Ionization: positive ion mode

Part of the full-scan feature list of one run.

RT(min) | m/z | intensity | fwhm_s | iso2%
11.50 | 229.049 | 1.1e1 | 4 | -
11.50 | 112.964 | 8.4e0 | 4 | -
11.50 | 490.285 | 6.3e0 | 5 | -
11.51 | 538.296 | 3.2e1 | 5 | -
11.51 | 111.519 | 2.5e1 | 5 | -
11.52 | 243.214 | 1.2e1 | 8 | -
11.52 | 240.100 | 1.1e1 | 5 | -
11.52 | 156.961 | 6.0e0 | 6 | -
11.53 | 597.311 | 3.4e1 | 5 | -
11.53 | 113.013 | 1.6e1 | 5 | -
11.53 | 597.299 | 2.9e1 | 8 | -
11.53 | 482.329 | 1.7e1 | 8 | -
11.53 | 169.982 | 6.4e0 | 4 | -
11.53 | 483.343 | 5.1e0 | 4 | -
11.54 | 139.989 | 3.7e1 | 10 | -
11.54 | 481.306 | 7.1e0 | 4 | -
11.55 | 113.967 | 3.9e1 | 12 | -
11.55 | 286.115 | 9.1e0 | 4 | -
11.55 | 525.773 | 8.1e0 | 5 | -
11.56 | 336.272 | 3.1e1 | 4 | -
11.56 | 338.283 | 1.7e1 | 11 | -
11.57 | 184.990 | 3.0e1 | 8 | -
11.57 | 558.179 | 2.3e1 | 4 | -
11.57 | 559.178 | 1.5e1 | 7 | -
11.57 | 650.207 | 9.8e0 | 4 | -
11.57 | 469.117 | 9.1e0 | 5 | -
11.57 | 102.128 | 7.1e0 | 8 | -
11.59 | 158.004 | 1.1e1 | 7 | -
11.59 | 110.975 | 6.6e0 | 6 | -
11.59 | 110.020 | 3.9e1 | 62 | -
11.59 | 143.965 | 2.5e1 | 3 | -
11.59 | 527.248 | 2.3e1 | 3 | -
11.60 | 337.283 | 4.7e1 | 3 | -
11.60 | 229.049 | 9.1e0 | 3 | -
11.60 | 453.258 | 8.4e0 | 7 | -
11.61 | 488.246 | 3.6e1 | 4 | -
11.61 | 261.222 | 3.1e1 | 6 | -
11.62 | 480.308 | 2.5e1 | 5 | -
11.62 | 524.302 | 1.2e1 | 5 | -
11.62 | 530.238 | 7.1e0 | 4 | -
11.63 | 139.992 | 3.3e1 | 3 | -
11.63 | 141.000 | 1.8e1 | 7 | -
11.64 | 354.278 | 3.5e1 | 10 | -
11.64 | 287.136 | 9.1e0 | 5 | -
11.64 | 143.962 | 2.3e1 | 9 | -
11.64 | 101.012 | 7.1e0 | 6 | -
11.65 | 153.985 | 6.5e0 | 5 | -
11.66 | 523.298 | 3.8e1 | 8 | -
11.66 | 281.086 | 8.1e0 | 3 | -
11.66 | 494.309 | 8.1e0 | 4 | -
11.66 | 286.112 | 7.1e0 | 3 | -
11.67 | 261.226 | 3.1e1 | 5 | -
11.68 | 337.282 | 4.2e1 | 5 | -
11.68 | 100.510 | 3.7e1 | 20 | -
11.69 | 537.300 | 3.4e1 | 9 | -
11.69 | 537.308 | 3.5e1 | 4 | -
11.70 | 253.050 | 1.1e1 | 6 | -
11.70 | 169.977 | 1.0e1 | 3 | -
11.71 | 335.155 | 9.1e0 | 4 | -
11.71 | 101.506 | 6.1e0 | 3 | -
11.72 | 580.293 | 1.6e1 | 4 | -
11.73 | 471.251 | 2.7e1 | 7 | -
11.73 | 524.302 | 1.7e1 | 3 | -
11.73 | 635.189 | 1.2e1 | 5 | -
11.74 | 112.958 | 7.3e0 | 2 | -
11.75 | 490.276 | 1.6e1 | 5 | -
11.75 | 223.993 | 1.3e1 | 4 | -
11.76 | 333.152 | 7.1e0 | 4 | -
11.77 | 184.987 | 3.5e1 | 12 | -
11.77 | 128.957 | 2.7e1 | 7 | -
11.77 | 241.885 | 2.3e1 | 7 | -
11.77 | 113.017 | 2.2e1 | 21 | -
11.77 | 286.122 | 9.1e0 | 6 | -
11.78 | 243.885 | 1.7e1 | 3 | -
11.78 | 101.010 | 7.9e0 | 6 | -
11.79 | 130.969 | 2.4e1 | 28 | -
11.79 | 145.953 | 1.5e1 | 4 | -
11.79 | 508.275 | 1.2e1 | 4 | -
11.79 | 156.995 | 9.1e0 | 4 | -
11.80 | 571.252 | 7.1e0 | 7 | -
11.80 | 309.211 | 5.1e0 | 3 | -
11.80 | 100.012 | 1.1e1 | 4 | -
11.81 | 140.959 | 9.7e0 | 5 | -
11.82 | 337.276 | 3.7e1 | 10 | -
11.82 | 182.976 | 2.7e1 | 5 | -
11.82 | 280.235 | 1.3e1 | 6 | -
11.82 | 101.508 | 9.1e0 | 5 | -
11.83 | 597.296 | 2.1e1 | 6 | -
11.83 | 165.990 | 1.9e1 | 9 | -
11.84 | 114.969 | 1.0e1 | 6 | -
11.85 | 139.989 | 4.7e1 | 10 | -
11.85 | 113.966 | 4.6e1 | 9 | -
11.85 | 143.960 | 3.0e1 | 10 | -
11.85 | 117.957 | 8.9e0 | 5 | -
11.86 | 529.422 | 2.2e1 | 8 | -
11.87 | 113.014 | 2.0e1 | 9 | -
11.87 | 529.278 | 6.1e0 | 4 | -
11.88 | 496.340 | 3.1e1 | 4 | -
11.88 | 533.365 | 3.0e1 | 4 | -
11.88 | 322.299 | 2.0e1 | 5 | -
11.88 | 511.396 | 1.5e1 | 7 | -
11.89 | 182.970 | 2.0e1 | 3 | -
11.89 | 151.106 | 6.1e0 | 4 | -
11.90 | 485.397 | 2.2e1 | 5 | -
11.90 | 243.891 | 1.7e1 | 4 | -
11.90 | 112.957 | 9.1e0 | 4 | -
11.91 | 467.364 | 4.2e1 | 8 | -
11.91 | 468.383 | 2.9e1 | 4 | -
11.91 | 137.972 | 7.6e0 | 5 | -
11.92 | 113.967 | 4.3e1 | 43 | -
11.92 | 455.380 | 2.4e1 | 4 | -
11.92 | 128.953 | 2.3e1 | 8 | -
11.93 | 186.964 | 4.3e1 | 8 | -
11.93 | 402.301 | 4.1e1 | 7 | -
11.93 | 367.336 | 2.2e1 | 4 | -
11.93 | 459.336 | 2.1e1 | 5 | -
11.93 | 115.964 | 2.0e1 | 5 | -
11.93 | 460.321 | 7.1e0 | 6 | -
11.93 | 101.505 | 6.1e0 | 5 | -
11.94 | 313.241 | 4.4e1 | 12 | -
11.94 | 154.990 | 1.6e1 | 6 | -
11.94 | 469.387 | 1.3e1 | 5 | -
11.95 | 113.018 | 2.7e1 | 5 | -
11.95 | 165.989 | 2.1e1 | 6 | -
11.96 | 352.314 | 2.7e1 | 7 | -
11.96 | 114.969 | 6.1e0 | 6 | -
11.97 | 528.419 | 4.3e1 | 5 | -
11.97 | 393.323 | 2.0e1 | 10 | -
11.97 | 213.890 | 6.1e0 | 4 | -
11.97 | 117.957 | 1.3e1 | 6 | -
11.97 | 169.983 | 8.5e0 | 4 | -
11.97 | 619.292 | 8.1e0 | 13 | -
11.98 | 438.370 | 1.4e1 | 6 | -
11.99 | 114.016 | 6.1e0 | 5 | -
12.00 | 395.351 | 6.1e0 | 6 | -
12.00 | 145.926 | 5.1e0 | 5 | -
12.01 | 112.517 | 1.8e1 | 6 | -
12.01 | 469.399 | 1.4e1 | 4 | -
12.02 | 115.968 | 2.6e1 | 37 | -
12.02 | 533.371 | 2.2e1 | 5 | -
12.02 | 327.258 | 1.9e1 | 4 | -
12.02 | 261.222 | 1.5e1 | 5 | -
12.02 | 322.305 | 1.9e1 | 6 | -
12.02 | 471.251 | 1.8e1 | 7 | -
12.02 | 110.522 | 8.3e0 | 4 | -
12.03 | 140.995 | 1.5e1 | 5 | -
12.03 | 142.995 | 9.1e0 | 10 | -
12.03 | 138.983 | 8.1e0 | 5 | -
12.04 | 490.328 | 1.7e1 | 5 | -
12.04 | 595.242 | 1.1e1 | 4 | -
12.04 | 142.987 | 8.1e0 | 4 | -
12.05 | 371.281 | 4.7e1 | 9 | -
12.05 | 349.294 | 3.4e1 | 9 | -
12.05 | 100.012 | 1.3e1 | 11 | -
12.05 | 161.100 | 8.6e0 | 5 | -
12.05 | 314.035 | 8.1e0 | 3 | -
12.06 | 528.409 | 4.2e1 | 8 | -
12.06 | 184.988 | 3.9e1 | 6 | -
12.06 | 402.294 | 2.5e1 | 6 | -
12.06 | 532.383 | 1.9e1 | 2 | -
12.06 | 400.246 | 1.9e1 | 7 | -
12.06 | 111.982 | 1.4e1 | 4 | -
12.06 | 101.507 | 5.1e0 | 7 | -
12.07 | 489.351 | 3.9e1 | 11 | -
12.07 | 542.429 | 1.6e1 | 4 | -
12.07 | 101.067 | 9.3e0 | 3 | -
12.08 | 291.257 | 3.5e1 | 5 | -
12.08 | 459.343 | 2.8e1 | 3 | -
12.08 | 597.308 | 2.4e1 | 9 | -
12.09 | 143.961 | 3.4e1 | 7 | -
12.10 | 128.956 | 2.8e1 | 3 | -
12.10 | 485.386 | 2.0e1 | 5 | -
12.10 | 165.985 | 1.8e1 | 3 | -
12.10 | 576.420 | 1.7e1 | 4 | -
12.10 | 159.966 | 8.2e0 | 9 | -
12.11 | 572.440 | 2.0e1 | 3 | -
12.11 | 529.406 | 1.5e1 | 4 | -
12.12 | 459.333 | 2.9e1 | 4 | -
12.12 | 503.354 | 1.8e1 | 7 | -
12.12 | 499.401 | 1.3e1 | 7 | -
12.13 | 110.524 | 8.1e0 | 3 | -
12.13 | 303.897 | 5.1e0 | 5 | -
12.13 | 533.386 | 2.0e1 | 9 | -
12.14 | 274.859 | 7.1e0 | 7 | -
12.15 | 489.344 | 3.2e1 | 5 | -
12.15 | 433.237 | 2.5e1 | 7 | -
12.15 | 154.991 | 1.5e1 | 4 | -
12.16 | 393.321 | 2.5e1 | 3 | -
12.16 | 213.887 | 6.1e0 | 8 | -
12.17 | 258.896 | 1.2e1 | 4 | -
12.18 | 446.326 | 2.5e1 | 3 | -
12.18 | 101.072 | 1.5e1 | 4 | -
12.18 | 156.980 | 1.2e1 | 6 | -
12.18 | 449.287 | 1.2e1 | 4 | -
12.19 | 313.244 | 3.4e1 | 4 | -
12.19 | 349.300 | 3.6e1 | 5 | -
12.19 | 112.520 | 2.2e1 | 14 | -
12.19 | 597.303 | 1.7e1 | 4 | -
12.19 | 303.880 | 6.5e0 | 4 | -
12.20 | 241.887 | 2.2e1 | 16 | -
